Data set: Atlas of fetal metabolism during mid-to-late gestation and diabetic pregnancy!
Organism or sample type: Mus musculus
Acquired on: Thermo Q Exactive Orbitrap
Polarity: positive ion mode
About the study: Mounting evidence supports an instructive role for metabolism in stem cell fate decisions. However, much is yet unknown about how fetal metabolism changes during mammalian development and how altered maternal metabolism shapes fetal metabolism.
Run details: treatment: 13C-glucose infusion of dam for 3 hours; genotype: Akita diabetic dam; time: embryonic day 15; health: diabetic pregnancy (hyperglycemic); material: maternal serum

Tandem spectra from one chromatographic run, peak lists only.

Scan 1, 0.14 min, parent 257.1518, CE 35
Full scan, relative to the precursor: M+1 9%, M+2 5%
(212.0947 100.0)

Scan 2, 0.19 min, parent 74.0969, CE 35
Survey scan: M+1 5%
(74.1139 2.3) (74.0969 100.0) (74.0606 4.5)

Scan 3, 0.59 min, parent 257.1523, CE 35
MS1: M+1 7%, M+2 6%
(212.0946 100.0)

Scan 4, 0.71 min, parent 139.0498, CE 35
(139.0504 100.0) (109.9716 45.4) (94.0885 53.5)
(74.0262 41.6) (56.0460 42.7)

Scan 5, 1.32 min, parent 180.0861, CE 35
(165.9559 58.2) (152.1073 66.1) (89.0601 100.0)

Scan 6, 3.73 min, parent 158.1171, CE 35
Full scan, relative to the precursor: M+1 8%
(158.1172 100.0) (95.0861 0.9)

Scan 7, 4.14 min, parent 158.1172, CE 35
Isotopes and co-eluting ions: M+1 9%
(158.1643 0.8) (158.1523 0.6) (158.1396 1.0)
(158.1172 100.0) (158.0961 0.6) (158.0889 0.5)
(158.0627 1.5)

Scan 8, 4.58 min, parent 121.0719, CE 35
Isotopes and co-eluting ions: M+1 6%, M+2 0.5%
(61.0403 100.0)

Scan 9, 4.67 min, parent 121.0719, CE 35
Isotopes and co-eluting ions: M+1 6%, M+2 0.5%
(118.0352 38.8) (100.0248 28.0) (63.0446 87.6)
(63.0414 13.8) (62.0437 52.2) (62.0373 19.3)
(61.0403 100.0) (58.9312 7.7)

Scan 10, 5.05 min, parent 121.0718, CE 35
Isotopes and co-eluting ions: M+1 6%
(118.0349 94.6) (100.0245 100.0) (82.0407 14.2)
(63.0446 36.1) (62.0437 27.2) (61.0404 57.0)

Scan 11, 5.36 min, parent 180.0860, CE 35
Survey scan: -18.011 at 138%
(162.0216 78.7) (139.0498 100.0) (134.0710 61.2)
(129.1149 46.7) (127.0392 46.8) (116.0170 72.3)
(97.0288 92.8) (89.0603 54.2) (85.0289 98.7)
(63.9047 41.3)

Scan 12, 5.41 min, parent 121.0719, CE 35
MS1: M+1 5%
(118.0352 100.0) (100.0247 93.9) (98.6299 15.3)
(91.2856 16.0) (86.6078 14.3)
